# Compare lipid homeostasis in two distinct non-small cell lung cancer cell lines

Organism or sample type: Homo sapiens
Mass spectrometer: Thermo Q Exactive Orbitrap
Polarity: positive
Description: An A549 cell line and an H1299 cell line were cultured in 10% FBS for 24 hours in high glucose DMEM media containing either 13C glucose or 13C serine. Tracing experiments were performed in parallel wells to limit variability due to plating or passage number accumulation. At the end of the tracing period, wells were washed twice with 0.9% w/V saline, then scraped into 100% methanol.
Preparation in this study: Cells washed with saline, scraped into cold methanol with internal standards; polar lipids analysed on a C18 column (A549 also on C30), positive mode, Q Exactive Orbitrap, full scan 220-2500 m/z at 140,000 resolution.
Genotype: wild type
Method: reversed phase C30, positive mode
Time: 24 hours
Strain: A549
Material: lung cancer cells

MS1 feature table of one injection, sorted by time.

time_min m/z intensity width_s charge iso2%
20.13 828.633 2.0e5 7 - -
20.16 284.295 2.1e5 51 - -
20.17 945.896 6.3e5 10 1 -
20.17 894.689 2.8e5 13 - -
20.17 802.683 2.4e5 6 - -
20.17 709.612 2.0e5 9 - -
20.19 738.745 2.4e5 63 - -
20.19 950.874 2.3e5 7 - -
20.20 647.459 3.8e5 6 - -
20.20 1665.461 3.1e5 3 1 -
20.21 870.685 2.3e5 6 - -
20.23 1040.969 7.7e5 9 1 -
20.23 1161.910 6.5e5 5 1 -
20.23 1025.938 5.3e5 9 - -
20.23 1024.938 5.0e5 5 - -
20.23 1264.116 4.3e5 13 - -
20.23 949.870 3.5e5 6 - -
20.23 1077.963 2.6e5 6 1 -
20.23 853.652 2.3e5 5 - -
20.24 921.313 4.6e5 5 1 55
20.24 920.311 4.5e5 5 - -
20.24 1309.175 3.0e5 11 - -
20.27 837.680 1.0e6 10 1 -
20.27 663.675 5.3e5 7 1 -
20.27 1265.120 3.9e5 15 - -
20.27 624.637 2.3e5 7 - -
20.27 904.694 2.1e5 24 - -
20.29 729.670 9.1e5 23 - -
20.29 768.554 7.2e5 10 1 -
20.29 752.558 6.3e5 7 - -
20.29 652.671 3.2e5 8 - -
20.29 1310.176 2.7e5 11 - -
20.29 744.553 2.3e5 9 - -
20.29 722.527 2.2e5 21 - -
20.29 484.269 2.1e5 22 - -
20.30 1044.956 2.2e5 16 - -
20.31 749.579 9.5e5 8 - -
20.31 801.658 8.6e5 7 - -
20.31 799.653 7.4e5 5 1 -
20.31 803.667 6.8e5 6 - -
20.31 814.634 6.6e5 6 - -
20.31 786.601 6.3e5 9 - -
20.31 798.651 5.8e5 6 - -
20.31 765.607 5.6e5 7 1 54
20.31 805.674 4.6e5 7 - -
20.31 755.569 3.7e5 9 - -
20.31 771.624 3.4e5 6 - -
20.31 764.600 3.3e5 6 - -
20.31 761.618 3.2e5 10 - -
20.31 810.599 3.0e5 7 - -
20.31 776.644 2.7e5 8 - -
20.31 773.729 2.4e5 64 - -
20.31 673.643 2.1e5 9 - -
20.31 705.661 2.0e5 38 - -
20.31 1007.864 2.0e5 9 - -
20.33 1005.857 9.4e5 35 - -
20.33 1032.946 2.2e5 6 - -
20.34 697.645 1.0e6 114 - -
20.34 664.644 9.4e5 22 - -
20.34 710.685 6.5e5 8 - -
20.34 645.627 5.8e5 7 - -
20.34 761.587 5.7e5 7 1 -
20.34 699.640 5.6e5 13 - -
20.34 1056.964 4.0e5 9 - -
20.34 812.669 3.4e5 9 - -
20.34 1027.913 3.2e5 16 - -
20.34 679.670 3.0e5 27 - -
20.34 1021.831 2.9e5 55 - -
20.34 803.731 2.9e5 11 - -
20.34 791.733 2.3e5 27 - -
20.34 709.612 2.1e5 11 - -
20.34 402.337 2.0e5 15 - -
20.34 1177.905 2.0e5 20 - -
20.34 1384.220 2.0e5 9 - -
20.36 450.284 2.0e5 33 - -
20.37 1055.298 4.2e5 6 1 61
20.37 1054.296 3.3e5 5 - -
20.39 811.666 5.5e5 12 - -
20.39 842.808 3.4e5 8 1 -
20.39 897.655 3.0e5 32 - -
20.40 758.606 1.0e6 9 1 19
20.40 953.864 4.6e5 9 1 -
20.40 797.749 3.9e5 7 1 -
20.40 987.888 2.9e5 64 - -
20.40 1742.475 2.3e5 4 1 -
20.40 712.720 2.1e5 22 - -
20.40 1739.475 2.0e5 4 - -
20.43 999.871 3.3e5 24 - -
20.43 784.621 2.8e5 9 - -
20.43 754.740 2.5e5 15 - -
20.44 826.672 2.1e5 30 - -
20.46 642.602 1.1e6 5 1 -
20.46 579.535 1.1e6 4 1 -
20.46 981.901 4.6e5 7 1 -
20.46 808.622 4.4e5 6 - -
20.46 1366.209 3.1e5 10 1 -
20.46 619.527 2.9e5 3 - -
20.46 679.576 2.5e5 20 - -
20.47 842.739 5.5e5 7 1 80
20.47 614.572 3.1e5 6 - -
20.47 368.389 2.0e5 41 - -
20.49 850.673 7.9e5 8 1 -
20.49 846.751 5.2e5 6 1 73
20.49 830.748 3.6e5 5 1 -
20.49 828.741 3.4e5 9 - -
20.49 808.708 2.3e5 10 - -
20.50 838.725 1.0e6 6 1 52
20.50 820.714 9.9e5 6 - -
20.50 856.694 6.4e5 8 1 58
20.50 805.699 5.9e5 11 - -
20.50 826.734 5.6e5 6 - -
20.50 845.746 4.1e5 9 - -
20.50 813.724 3.0e5 9 - -
20.50 815.735 2.5e5 10 - -
20.50 1310.171 2.4e5 10 - -
20.50 866.649 2.2e5 5 - -
20.51 1288.114 1.3e6 7 1 33
20.51 1325.206 8.9e5 7 1 41
20.51 1297.175 5.8e5 9 1 45
20.51 1283.158 5.0e5 8 1 42
20.51 841.733 4.8e5 6 - -
20.51 809.712 3.4e5 15 - -
20.51 1305.090 3.0e5 4 - -
20.51 811.716 2.6e5 11 1 -
20.51 832.757 2.1e5 6 - -
20.51 1304.088 2.1e5 8 - -
20.53 1291.222 5.0e5 6 1 48
20.53 1339.221 2.4e5 9 - -
20.54 660.669 8.3e5 5 1 -
20.54 995.331 7.4e5 4 1 -
20.54 807.705 4.0e5 8 - -
20.54 853.680 3.0e5 12 - -
20.54 577.447 2.0e5 15 - -
20.56 650.636 1.1e6 6 1 -
20.56 652.643 1.1e6 6 1 -
20.56 632.626 8.6e5 5 1 109
20.56 654.650 7.0e5 6 1 87
20.56 658.661 6.7e5 5 - -
20.56 662.676 6.5e5 5 1 63
20.56 640.652 6.3e5 4 1 -
20.56 994.330 6.1e5 4 - -
20.56 636.639 5.6e5 5 - -
20.56 659.666 5.5e5 5 - -
20.56 806.701 3.0e5 12 - -
20.56 646.671 2.9e5 4 - -
20.56 824.670 2.7e5 7 - -
20.56 672.613 2.5e5 13 - -
20.57 642.659 5.5e5 5 1 87
20.57 800.653 4.0e5 9 - -
20.57 1814.494 2.6e5 5 1 84
20.57 1007.865 2.3e5 5 - -
20.57 810.715 2.3e5 12 - -
20.57 519.405 2.2e5 48 - -
20.57 217.018 2.0e5 17 - -
20.59 582.582 3.9e5 5 - -
20.59 982.861 2.4e5 21 - -
20.60 756.734 8.3e5 7 1 -
20.60 828.648 4.9e5 6 1 50
20.60 831.657 2.9e5 5 - -
20.61 740.700 5.6e5 8 1 -
20.61 722.750 5.2e5 8 1 -
20.61 754.717 3.7e5 5 - -
20.61 837.679 2.8e5 7 - -
20.61 832.661 2.6e5 8 - -
20.61 833.665 2.4e5 6 - -
20.63 1368.224 3.1e5 9 1 55
20.63 724.729 2.0e5 19 - -
20.64 1025.937 4.8e5 10 - -
20.64 1129.317 4.2e5 4 1 68
20.66 812.698 8.6e5 6 - -
20.66 1161.909 5.5e5 7 1 -
20.66 949.869 4.0e5 8 1 -
20.66 840.698 3.5e5 6 - -
20.66 1024.939 3.3e5 11 - -
20.66 1077.964 3.0e5 4 - -
20.66 838.783 2.5e5 4 - -
20.66 622.613 2.4e5 8 - -
20.66 804.721 2.4e5 5 1 -
20.67 820.725 9.9e5 5 - -
20.67 832.764 5.4e5 5 - -
20.67 800.706 5.3e5 6 - -
20.67 828.751 4.8e5 7 - -
20.67 794.687 4.6e5 5 - -
20.67 634.654 3.6e5 3 - -
20.67 626.627 3.0e5 4 - -
20.67 856.759 2.6e5 10 - -
20.67 835.773 2.3e5 5 - -
20.69 830.758 6.1e5 6 - -
20.69 802.632 4.0e5 18 - -
20.69 853.753 3.0e5 6 - -
20.69 802.716 2.7e5 3 - -
20.69 623.617 2.2e5 7 - -
20.70 610.576 6.0e5 9 1 -
20.70 604.603 3.8e5 7 1 -
20.70 803.635 3.4e5 8 1 -
20.70 565.519 3.3e5 8 - -
20.70 848.732 3.3e5 10 - -
20.70 834.674 2.4e5 10 - -
20.71 781.459 3.3e5 4 - -
20.71 774.358 3.1e5 3 - -
